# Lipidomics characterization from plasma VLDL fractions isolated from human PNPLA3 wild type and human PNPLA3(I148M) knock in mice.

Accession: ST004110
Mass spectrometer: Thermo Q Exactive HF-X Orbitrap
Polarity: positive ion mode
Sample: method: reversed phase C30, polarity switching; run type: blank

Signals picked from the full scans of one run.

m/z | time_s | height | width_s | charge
453.4665 | 1423 | 4.5e5 | 6 | -
634.6345 | 1423 | 4.1e5 | 24 | -
755.6781 | 1423 | 4.1e5 | 15 | -
596.5791 | 1423 | 4.0e5 | 23 | -
409.2546 | 1423 | 3.8e5 | 24 | -
256.1753 | 1423 | 3.2e5 | 16 | -
1033.0629 | 1424 | 4.7e5 | 34 | -
590.6064 | 1424 | 4.4e5 | 10 | -
778.7837 | 1424 | 4.3e5 | 28 | -
568.5484 | 1424 | 4.0e5 | 19 | -
992.9910 | 1424 | 3.7e5 | 11 | -
231.1450 | 1424 | 3.5e5 | 7 | -
839.8679 | 1424 | 4.6e5 | 40 | -
407.4244 | 1424 | 3.9e5 | 21 | -
392.3132 | 1424 | 3.3e5 | 7 | -
214.1298 | 1424 | 3.3e5 | 7 | -
1141.1400 | 1425 | 4.5e5 | 12 | -
299.1826 | 1425 | 4.5e5 | 5 | -
376.3185 | 1425 | 4.3e5 | 14 | -
579.5526 | 1425 | 3.7e5 | 20 | -
1091.1400 | 1426 | 4.6e5 | 8 | -
681.4839 | 1427 | 4.1e5 | 23 | -
943.9166 | 1427 | 4.1e5 | 7 | -
417.4454 | 1427 | 3.4e5 | 24 | -
549.5170 | 1427 | 3.4e5 | 13 | -
1052.0782 | 1428 | 5.2e5 | 18 | -
271.2266 | 1428 | 4.5e5 | 30 | -
229.1546 | 1428 | 4.3e5 | 31 | -
221.1396 | 1428 | 3.9e5 | 42 | -
354.3365 | 1428 | 3.7e5 | 8 | -
895.9273 | 1429 | 5.1e5 | 10 | -
231.1590 | 1429 | 5.1e5 | 82 | -
968.9916 | 1429 | 4.8e5 | 14 | -
882.9498 | 1429 | 4.6e5 | 62 | -
658.5102 | 1429 | 2.9e5 | 8 | -
1015.9976 | 1430 | 5.3e5 | 7 | -
901.9063 | 1430 | 5.2e5 | 49 | -
1025.0535 | 1430 | 4.5e5 | 14 | -
1107.1347 | 1430 | 4.2e5 | 13 | 1
1005.0308 | 1430 | 4.2e5 | 14 | -
770.7942 | 1430 | 4.1e5 | 10 | -
209.1535 | 1430 | 3.9e5 | 9 | -
825.8529 | 1430 | 3.7e5 | 6 | -
1106.1234 | 1430 | 3.4e5 | 7 | -
624.6109 | 1430 | 3.3e5 | 10 | -
831.8553 | 1430 | 4.3e5 | 20 | -
559.5563 | 1430 | 4.3e5 | 34 | -
554.5329 | 1431 | 5.7e5 | 90 | -
463.4872 | 1431 | 4.6e5 | 28 | -
350.2980 | 1431 | 4.4e5 | 24 | -
727.6709 | 1431 | 4.1e5 | 6 | -
867.8974 | 1432 | 5.1e5 | 8 | -
978.0020 | 1432 | 4.8e5 | 7 | -
855.8623 | 1432 | 4.3e5 | 14 | -
285.1669 | 1432 | 3.7e5 | 16 | -
254.1243 | 1432 | 3.4e5 | 5 | -
643.6501 | 1434 | 3.9e5 | 6 | -
920.9372 | 1434 | 3.9e5 | 19 | -
201.1597 | 1434 | 3.7e5 | 16 | -
540.5171 | 1434 | 3.3e5 | 11 | -
1023.1053 | 1435 | 5.3e5 | 101 | -
1052.0780 | 1435 | 5.3e5 | 8 | -
873.8795 | 1435 | 4.8e5 | 14 | -
1082.1278 | 1435 | 4.4e5 | 17 | -
453.4664 | 1435 | 3.5e5 | 10 | -
700.7165 | 1435 | 3.5e5 | 9 | -
1034.0670 | 1436 | 4.0e5 | 7 | -
1022.0273 | 1436 | 3.9e5 | 11 | -
1094.1606 | 1437 | 5.3e5 | 10 | -
843.8907 | 1437 | 5.2e5 | 78 | -
437.3608 | 1437 | 5.3e5 | 55 | -
815.8593 | 1437 | 5.0e5 | 39 | -
333.1880 | 1437 | 4.3e5 | 4 | -
797.8208 | 1437 | 3.9e5 | 7 | -
1086.0799 | 1438 | 5.2e5 | 5 | -
209.1535 | 1438 | 4.3e5 | 33 | -
374.3029 | 1438 | 3.5e5 | 12 | -
255.0852 | 1439 | 5.0e5 | 72 | -
787.8265 | 1439 | 4.7e5 | 6 | -
1107.1332 | 1439 | 4.2e5 | 5 | -
899.8956 | 1439 | 4.0e5 | 19 | -
784.8100 | 1439 | 3.6e5 | 12 | -
282.1172 | 1440 | 4.9e5 | 13 | -
772.6756 | 1440 | 4.7e5 | 6 | -
279.0931 | 1440 | 4.7e5 | 10 | -
243.1814 | 1440 | 4.7e5 | 38 | -
567.4923 | 1440 | 4.5e5 | 16 | -
239.1044 | 1440 | 3.8e5 | 7 | -
354.3363 | 1440 | 3.7e5 | 22 | -
503.4937 | 1441 | 5.6e5 | 69 | -
1091.1393 | 1441 | 4.2e5 | 17 | -
214.1298 | 1441 | 4.2e5 | 23 | -
714.6589 | 1441 | 4.1e5 | 14 | -
1180.2027 | 1441 | 4.0e5 | 12 | -
910.9155 | 1441 | 3.5e5 | 12 | -
522.5087 | 1442 | 4.9e5 | 43 | -
1049.0580 | 1442 | 4.8e5 | 12 | -
1058.0498 | 1442 | 4.4e5 | 9 | -
254.1243 | 1442 | 4.4e5 | 8 | -
267.2178 | 1442 | 4.4e5 | 45 | -
1093.1542 | 1442 | 4.3e5 | 21 | -
695.6927 | 1442 | 4.0e5 | 8 | -
317.1568 | 1442 | 3.9e5 | 18 | -
243.1451 | 1442 | 3.7e5 | 13 | -
1000.0389 | 1442 | 3.3e5 | 4 | -
1156.1533 | 1443 | 4.9e5 | 16 | -
512.4159 | 1443 | 4.6e5 | 43 | -
1168.1667 | 1443 | 4.0e5 | 8 | -
844.8505 | 1443 | 3.6e5 | 10 | -
526.5017 | 1443 | 4.4e5 | 11 | -
731.7636 | 1443 | 3.4e5 | 9 | -
280.1755 | 1443 | 3.1e5 | 9 | -
685.6598 | 1443 | 3.1e5 | 7 | -
757.6927 | 1444 | 5.6e5 | 101 | -
664.6450 | 1444 | 4.6e5 | 46 | -
883.8945 | 1444 | 3.8e5 | 16 | -
359.1671 | 1444 | 3.2e5 | 11 | -
1033.0622 | 1445 | 5.4e5 | 6 | -
1054.0996 | 1445 | 4.6e5 | 11 | -
376.3186 | 1445 | 4.3e5 | 13 | -
968.9896 | 1445 | 3.6e5 | 8 | -
226.0990 | 1445 | 3.6e5 | 10 | -
300.2014 | 1445 | 3.4e5 | 10 | -
1011.0725 | 1446 | 5.0e5 | 14 | -
271.2265 | 1447 | 3.7e5 | 16 | -
679.5754 | 1447 | 3.2e5 | 8 | -
1052.0772 | 1448 | 5.1e5 | 25 | -
997.0236 | 1448 | 3.6e5 | 19 | -
871.9221 | 1449 | 5.0e5 | 30 | -
1210.2160 | 1449 | 4.9e5 | 17 | 1
277.1405 | 1449 | 4.9e5 | 40 | -
255.1813 | 1449 | 4.4e5 | 48 | -
816.8180 | 1449 | 4.0e5 | 9 | -
727.6715 | 1449 | 3.2e5 | 16 | -
949.9714 | 1449 | 3.1e5 | 9 | -
770.6927 | 1450 | 5.3e5 | 45 | -
510.4779 | 1450 | 5.2e5 | 24 | -
1169.1692 | 1450 | 4.6e5 | 9 | -
227.2116 | 1450 | 4.6e5 | 82 | -
873.8805 | 1450 | 4.4e5 | 11 | -
207.1239 | 1450 | 4.1e5 | 48 | -
1092.1387 | 1450 | 4.0e5 | 10 | -
1094.0892 | 1450 | 3.9e5 | 11 | -
255.0748 | 1450 | 3.9e5 | 8 | -
1108.1417 | 1450 | 3.7e5 | 15 | -
1079.1018 | 1450 | 5.5e5 | 23 | -
845.8491 | 1450 | 5.3e5 | 20 | -
578.5721 | 1450 | 3.9e5 | 14 | -
940.9611 | 1450 | 3.5e5 | 15 | -
741.7590 | 1450 | 3.1e5 | 7 | -
1000.0389 | 1450 | 2.9e5 | 12 | -
859.8855 | 1451 | 4.9e5 | 14 | -
725.6885 | 1451 | 4.8e5 | 31 | -
579.5529 | 1451 | 4.4e5 | 17 | -
652.6423 | 1451 | 4.3e5 | 14 | -
226.1741 | 1451 | 3.8e5 | 11 | -
256.1752 | 1451 | 3.7e5 | 13 | -
517.5098 | 1451 | 3.3e5 | 7 | -
229.1659 | 1451 | 3.3e5 | 7 | -
261.1324 | 1451 | 3.3e5 | 8 | -
972.0112 | 1452 | 4.6e5 | 11 | -
421.3518 | 1452 | 4.0e5 | 27 | -
407.4242 | 1452 | 3.1e5 | 6 | -
336.3257 | 1453 | 5.1e5 | 54 | -
531.5252 | 1453 | 4.8e5 | 17 | -
241.1657 | 1453 | 4.7e5 | 75 | -
681.4837 | 1453 | 4.7e5 | 11 | -
279.0932 | 1453 | 4.1e5 | 19 | -
969.8856 | 1453 | 3.6e5 | 11 | -
1133.2237 | 1453 | 3.6e5 | 8 | -
686.6549 | 1453 | 3.0e5 | 10 | -
601.6031 | 1453 | 2.8e5 | 7 | -
894.9206 | 1454 | 4.6e5 | 24 | -
350.2980 | 1454 | 4.5e5 | 49 | -
213.0980 | 1454 | 4.3e5 | 16 | -
374.3028 | 1454 | 3.9e5 | 16 | -
512.3009 | 1455 | 4.9e5 | 43 | -
483.4087 | 1455 | 4.6e5 | 43 | -
283.1755 | 1455 | 4.6e5 | 78 | -
282.1172 | 1455 | 4.6e5 | 15 | -
690.6963 | 1455 | 4.1e5 | 16 | -
549.5163 | 1455 | 3.3e5 | 3 | -
1006.0349 | 1455 | 3.2e5 | 8 | -
719.6499 | 1456 | 5.5e5 | 86 | -
934.9917 | 1456 | 4.2e5 | 10 | -
899.9528 | 1456 | 3.4e5 | 10 | -
294.1547 | 1457 | 5.6e5 | 125 | -
463.4872 | 1457 | 5.5e5 | 43 | -
772.6765 | 1457 | 4.7e5 | 13 | -
376.3184 | 1457 | 4.6e5 | 67 | -
797.8212 | 1457 | 3.3e5 | 6 | -
860.7656 | 1457 | 3.3e5 | 5 | -
964.9604 | 1457 | 2.8e5 | 9 | -
477.4784 | 1457 | 4.9e5 | 23 | -
494.4770 | 1457 | 4.7e5 | 40 | -
232.1120 | 1457 | 4.3e5 | 10 | -
315.1774 | 1457 | 3.8e5 | 14 | -
755.6772 | 1458 | 5.3e5 | 77 | -
319.1724 | 1458 | 4.7e5 | 65 | -
596.5796 | 1458 | 4.5e5 | 24 | -
895.9278 | 1458 | 4.3e5 | 20 | -
872.8814 | 1458 | 4.3e5 | 10 | -
1011.0040 | 1458 | 3.9e5 | 14 | -
618.6380 | 1458 | 3.5e5 | 13 | -
787.8268 | 1459 | 4.6e5 | 45 | -
453.4667 | 1459 | 4.5e5 | 15 | -
517.2560 | 1459 | 4.2e5 | 10 | -
752.5215 | 1459 | 4.1e5 | 10 | -
226.0990 | 1459 | 4.0e5 | 9 | -
223.1916 | 1459 | 3.7e5 | 10 | -
818.8204 | 1459 | 3.6e5 | 7 | -
978.0014 | 1459 | 3.4e5 | 5 | -
645.6302 | 1459 | 3.0e5 | 8 | -
734.7276 | 1460 | 4.5e5 | 10 | -
1077.0871 | 1460 | 4.2e5 | 19 | 1
290.2336 | 1460 | 3.8e5 | 20 | -
1094.1604 | 1461 | 4.5e5 | 23 | -
1208.2347 | 1461 | 3.1e5 | 6 | -
271.2265 | 1462 | 5.4e5 | 11 | -
268.1020 | 1462 | 4.6e5 | 97 | -
229.1546 | 1462 | 4.3e5 | 12 | -
1168.1673 | 1462 | 4.2e5 | 13 | -
243.1815 | 1462 | 3.6e5 | 10 | -
249.1706 | 1462 | 2.7e5 | 6 | -
534.5441 | 1463 | 4.3e5 | 23 | -
579.5528 | 1463 | 5.0e5 | 32 | -
1092.1417 | 1463 | 4.6e5 | 12 | -
229.1991 | 1463 | 4.5e5 | 93 | -
624.6107 | 1463 | 4.4e5 | 23 | -
920.9366 | 1463 | 3.8e5 | 10 | -
363.3102 | 1463 | 3.8e5 | 22 | -
722.5890 | 1464 | 5.6e5 | 10 | -
614.4840 | 1464 | 5.3e5 | 111 | -
231.1450 | 1464 | 4.6e5 | 9 | -
224.8084 | 1464 | 4.5e5 | 8 | -
243.1087 | 1464 | 4.0e5 | 13 | -
333.1879 | 1464 | 4.0e5 | 21 | -
1239.2500 | 1464 | 3.3e5 | 10 | -
269.1969 | 1464 | 3.1e5 | 8 | -
256.1756 | 1466 | 3.9e5 | 14 | -
315.1773 | 1466 | 3.8e5 | 14 | -
243.1452 | 1467 | 4.4e5 | 9 | -
285.1669 | 1467 | 4.0e5 | 10 | -
510.4051 | 1468 | 4.2e5 | 10 | -
535.5454 | 1468 | 4.2e5 | 17 | -
607.5843 | 1468 | 3.9e5 | 17 | -
364.3420 | 1468 | 3.4e5 | 11 | -
734.7283 | 1469 | 4.5e5 | 20 | -
775.6953 | 1469 | 4.4e5 | 10 | -
983.0409 | 1469 | 4.1e5 | 10 | -
201.1596 | 1469 | 4.0e5 | 36 | -
947.9108 | 1469 | 3.6e5 | 6 | -
831.8564 | 1469 | 3.5e5 | 4 | -
276.1066 | 1470 | 4.1e5 | 34 | -
517.5096 | 1470 | 3.7e5 | 7 | -
872.8802 | 1470 | 5.0e5 | 9 | -
254.1244 | 1470 | 4.6e5 | 6 | -
491.5188 | 1470 | 3.7e5 | 8 | -
997.0218 | 1471 | 4.6e5 | 11 | -
1153.1752 | 1471 | 4.3e5 | 17 | -
739.5720 | 1471 | 3.9e5 | 18 | -
437.3608 | 1472 | 5.5e5 | 68 | -
1156.1558 | 1472 | 4.7e5 | 13 | -
277.1405 | 1472 | 4.7e5 | 36 | -
1210.2185 | 1472 | 4.5e5 | 7 | -
1030.0194 | 1472 | 4.3e5 | 14 | -
235.1300 | 1472 | 3.4e5 | 8 | -
311.1441 | 1472 | 3.1e5 | 9 | -
873.8807 | 1473 | 4.5e5 | 27 | -
784.8109 | 1473 | 3.6e5 | 6 | -
1051.1353 | 1473 | 3.5e5 | 10 | -
540.5167 | 1473 | 3.2e5 | 8 | -
551.5214 | 1474 | 4.9e5 | 16 | -
1080.1082 | 1474 | 4.4e5 | 12 | -
778.7829 | 1474 | 3.8e5 | 20 | -
300.2016 | 1474 | 3.8e5 | 22 | -
806.8151 | 1475 | 3.5e5 | 10 | -
815.8596 | 1476 | 5.5e5 | 22 | -
911.9248 | 1476 | 4.6e5 | 19 | -
244.1655 | 1476 | 4.5e5 | 23 | -
748.5260 | 1476 | 4.1e5 | 11 | -
681.4839 | 1476 | 4.2e5 | 16 | -
526.5017 | 1476 | 4.1e5 | 31 | -
882.9494 | 1476 | 4.1e5 | 15 | -
517.2564 | 1476 | 4.1e5 | 22 | -
714.6586 | 1476 | 4.0e5 | 8 | -
718.7276 | 1476 | 3.8e5 | 9 | -
1033.0619 | 1476 | 3.6e5 | 10 | -
727.6718 | 1476 | 3.5e5 | 10 | -
255.1814 | 1476 | 3.3e5 | 9 | -
845.8500 | 1477 | 5.7e5 | 20 | -
664.6448 | 1477 | 4.3e5 | 29 | -
359.1671 | 1477 | 4.2e5 | 18 | -
226.1742 | 1477 | 3.7e5 | 17 | -
1133.2236 | 1477 | 3.7e5 | 15 | -
285.1669 | 1477 | 3.6e5 | 20 | -
344.2279 | 1477 | 3.0e5 | 15 | -
204.1173 | 1477 | 3.0e5 | 9 | -
507.5141 | 1478 | 4.5e5 | 3 | -
1093.1548 | 1478 | 4.5e5 | 5 | -
269.1721 | 1478 | 3.2e5 | 11 | -
494.4779 | 1479 | 5.0e5 | 6 | -
554.5328 | 1479 | 4.9e5 | 7 | -
546.2852 | 1479 | 4.9e5 | 61 | -
568.5482 | 1479 | 4.6e5 | 50 | -
510.4779 | 1480 | 5.0e5 | 49 | -
719.6500 | 1480 | 4.2e5 | 14 | -
282.1172 | 1480 | 3.9e5 | 14 | -
839.8672 | 1480 | 3.9e5 | 9 | -
1092.1417 | 1481 | 4.3e5 | 18 | -
223.1171 | 1481 | 4.2e5 | 16 | -
702.7317 | 1481 | 4.0e5 | 8 | -
596.5793 | 1481 | 4.0e5 | 25 | -
1007.8641 | 1481 | 3.7e5 | 11 | -
223.1917 | 1482 | 5.3e5 | 19 | -
1052.0789 | 1482 | 5.0e5 | 42 | -
1106.1975 | 1482 | 4.8e5 | 18 | -
531.5252 | 1482 | 4.4e5 | 46 | -
231.0933 | 1482 | 4.3e5 | 34 | -
271.2265 | 1482 | 4.3e5 | 36 | -
243.1451 | 1482 | 4.0e5 | 35 | -
333.1879 | 1482 | 3.9e5 | 17 | -
319.2841 | 1482 | 3.2e5 | 7 | -
239.1044 | 1482 | 3.0e5 | 6 | -
545.5406 | 1482 | 2.8e5 | 7 | -
595.5234 | 1483 | 3.7e5 | 9 | -
214.1299 | 1483 | 3.5e5 | 13 | -
224.1756 | 1483 | 5.4e5 | 127 | -
723.5117 | 1483 | 5.0e5 | 71 | -
279.0932 | 1483 | 4.5e5 | 10 | -
417.4452 | 1483 | 4.0e5 | 9 | -
797.8219 | 1483 | 4.0e5 | 15 | -
978.0023 | 1483 | 3.9e5 | 9 | -
315.1776 | 1483 | 3.9e5 | 8 | -
774.7902 | 1483 | 3.9e5 | 22 | -
256.1755 | 1483 | 3.6e5 | 12 | -
549.5168 | 1483 | 3.2e5 | 12 | -
934.9915 | 1484 | 4.6e5 | 6 | -
901.9102 | 1484 | 4.3e5 | 6 | -
769.7907 | 1484 | 4.1e5 | 12 | -
226.1912 | 1485 | 5.4e5 | 33 | -
207.1602 | 1485 | 5.0e5 | 64 | -
1141.1372 | 1485 | 4.4e5 | 9 | -
859.8860 | 1485 | 4.2e5 | 21 | -
1027.0728 | 1485 | 4.2e5 | 14 | -
1045.0278 | 1485 | 3.8e5 | 10 | -
527.4349 | 1485 | 3.6e5 | 25 | -
281.1219 | 1486 | 5.1e5 | 82 | -
1168.1662 | 1486 | 5.1e5 | 18 | -
317.1566 | 1486 | 3.8e5 | 19 | -
894.9203 | 1486 | 3.8e5 | 12 | -
1025.0547 | 1486 | 3.6e5 | 16 | -
992.9922 | 1486 | 3.5e5 | 10 | -
772.6757 | 1487 | 5.1e5 | 26 | -
1093.1531 | 1487 | 4.3e5 | 7 | -
811.8370 | 1487 | 4.0e5 | 14 | -
871.9229 | 1487 | 3.7e5 | 21 | -
451.4510 | 1487 | 3.4e5 | 6 | -
559.5563 | 1488 | 3.6e5 | 16 | -
895.9274 | 1489 | 4.5e5 | 21 | -
207.1239 | 1489 | 4.4e5 | 5 | -
1006.0345 | 1489 | 4.3e5 | 10 | -
860.7653 | 1489 | 3.8e5 | 10 | -
255.0851 | 1489 | 3.8e5 | 11 | -
590.6065 | 1489 | 4.4e5 | 55 | -
778.7832 | 1489 | 4.1e5 | 7 | -
267.2178 | 1490 | 4.4e5 | 17 | -
898.9491 | 1491 | 5.2e5 | 26 | -
512.4159 | 1491 | 4.9e5 | 73 | -
215.0790 | 1491 | 4.1e5 | 10 | -
1156.1545 | 1491 | 3.8e5 | 16 | -
1015.9962 | 1491 | 3.3e5 | 5 | -
1058.0521 | 1491 | 3.1e5 | 8 | -
1080.1091 | 1492 | 4.9e5 | 34 | -
1005.0321 | 1492 | 4.5e5 | 23 | -
662.6642 | 1492 | 4.5e5 | 10 | -
943.9789 | 1492 | 4.3e5 | 18 | -
1039.0336 | 1492 | 4.0e5 | 4 | -
746.7588 | 1492 | 3.8e5 | 11 | -
814.7159 | 1492 | 3.8e5 | 13 | -
567.4923 | 1492 | 3.6e5 | 8 | -
409.2545 | 1493 | 4.5e5 | 41 | -
1000.0413 | 1493 | 4.4e5 | 3 | -
421.3517 | 1493 | 4.1e5 | 33 | -
816.8171 | 1493 | 3.8e5 | 6 | -
969.8860 | 1493 | 3.6e5 | 6 | -
855.7876 | 1493 | 3.4e5 | 11 | -
578.5716 | 1493 | 2.8e5 | 5 | -
765.7195 | 1494 | 5.1e5 | 49 | -
843.8906 | 1494 | 5.1e5 | 15 | -
506.5129 | 1494 | 4.7e5 | 14 | -
587.5878 | 1494 | 4.2e5 | 15 | -
1181.2079 | 1494 | 3.1e5 | 10 | -
261.1320 | 1494 | 2.9e5 | 16 | -
507.5140 | 1495 | 4.5e5 | 31 | -
972.0103 | 1495 | 4.2e5 | 16 | -
845.8505 | 1495 | 4.0e5 | 13 | -
1133.2234 | 1495 | 3.9e5 | 28 | -
624.6108 | 1495 | 3.5e5 | 14 | -
983.0407 | 1495 | 3.4e5 | 6 | -
